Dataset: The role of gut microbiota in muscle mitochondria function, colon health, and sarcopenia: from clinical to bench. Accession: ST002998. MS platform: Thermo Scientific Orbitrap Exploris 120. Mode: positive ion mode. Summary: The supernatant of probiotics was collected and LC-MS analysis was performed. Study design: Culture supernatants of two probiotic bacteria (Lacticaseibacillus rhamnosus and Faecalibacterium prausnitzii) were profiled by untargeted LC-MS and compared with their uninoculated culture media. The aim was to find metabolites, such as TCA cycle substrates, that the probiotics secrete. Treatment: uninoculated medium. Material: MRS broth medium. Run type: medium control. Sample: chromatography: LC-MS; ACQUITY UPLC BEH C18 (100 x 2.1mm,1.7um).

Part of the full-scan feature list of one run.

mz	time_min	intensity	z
582.5	3.43	5.1e6	-
872.0	3.43	5.0e6	1
896.0	3.43	4.3e6	1
787.5	3.43	3.3e6	-
623.5	3.43	3.3e6	-
954.0	3.43	3.2e6	1
773.0	3.43	3.1e6	1
705.5	3.43	2.9e6	-
541.5	3.43	2.9e6	-
664.5	3.43	2.7e6	-
746.5	3.43	2.6e6	1
594.5	3.43	2.4e6	-
717.5	3.43	2.3e6	-
978.0	3.43	2.3e6	1
799.5	3.43	2.3e6	-
553.5	3.43	2.1e6	-
756.0	3.43	2.1e6	-
720.0	3.43	2.1e6	-
635.5	3.43	2.1e6	-
676.5	3.43	2.0e6	-
811.5	3.43	1.9e6	-
583.0	3.43	1.9e6	-
1031.0	3.43	1.8e6	1
840.5	3.43	1.8e6	-
920.0	3.43	1.6e6	-
729.5	3.43	1.6e6	-
816.5	3.43	1.5e6	-
718.0	3.43	1.4e6	-
770.5	3.43	1.4e6	-
647.3	3.43	1.4e6	-
800.0	3.43	1.4e6	-
828.5	3.43	1.4e6	-
869.5	3.43	1.4e6	-
688.5	3.43	1.3e6	-
884.0	3.43	1.3e6	-
881.5	3.43	1.3e6	-
922.5	3.43	1.3e6	-
512.5	3.43	1.2e6	-
855.5	3.43	1.2e6	-
759.0	3.43	1.2e6	-
747.0	3.43	1.1e6	-
857.5	3.43	1.1e6	-
255.0	3.43	1.1e6	-
665.0	3.43	1.1e6	-
817.0	3.43	1.0e6	-
554.0	3.43	1.0e6	-
706.0	3.43	9.9e5	-
741.4	3.43	9.5e5	-
852.5	3.43	9.2e5	-
870.0	3.43	8.5e5	-
608.0	3.43	8.4e5	-
782.4	3.43	8.0e5	-
823.4	3.43	7.9e5	-
911.0	3.43	7.4e5	-
636.0	3.43	7.1e5	-
925.5	3.43	6.3e5	-
867.0	3.44	8.0e6	1
925.0	3.44	7.2e6	1
949.0	3.44	6.6e6	1
527.0	3.44	4.8e6	-
609.0	3.44	4.7e6	1
1007.0	3.44	3.9e6	1
691.0	3.44	3.8e6	1
662.0	3.44	3.6e6	1
744.0	3.44	3.5e6	1
580.0	3.44	3.0e6	-
674.0	3.44	2.6e6	-
691.5	3.44	2.5e6	-
826.0	3.44	2.3e6	-
773.5	3.44	2.2e6	-
838.0	3.44	2.2e6	-
732.5	3.44	2.1e6	-
744.5	3.44	2.1e6	-
527.5	3.44	2.0e6	-
650.5	3.44	1.9e6	-
715.0	3.44	1.9e6	-
855.0	3.44	1.7e6	1
498.0	3.44	1.7e6	-
802.5	3.44	1.7e6	-
879.0	3.44	1.6e6	-
797.0	3.44	1.6e6	-
937.0	3.44	1.5e6	-
972.9	3.44	1.5e6	1
720.5	3.44	1.5e6	-
592.0	3.44	1.5e6	-
1089.0	3.44	1.4e6	-
814.5	3.44	1.4e6	-
391.0	3.44	1.4e6	-
896.5	3.44	1.4e6	-
961.0	3.44	1.4e6	-
908.0	3.44	1.3e6	1
75.4	3.44	1.2e6	-
761.5	3.44	1.1e6	-
908.5	3.44	1.0e6	-
1002.0	3.44	9.9e5	-
879.5	3.44	9.6e5	-
829.0	3.44	9.3e5	-
1113.0	3.44	9.3e5	-
990.0	3.44	9.1e5	-
603.0	3.44	8.9e5	-
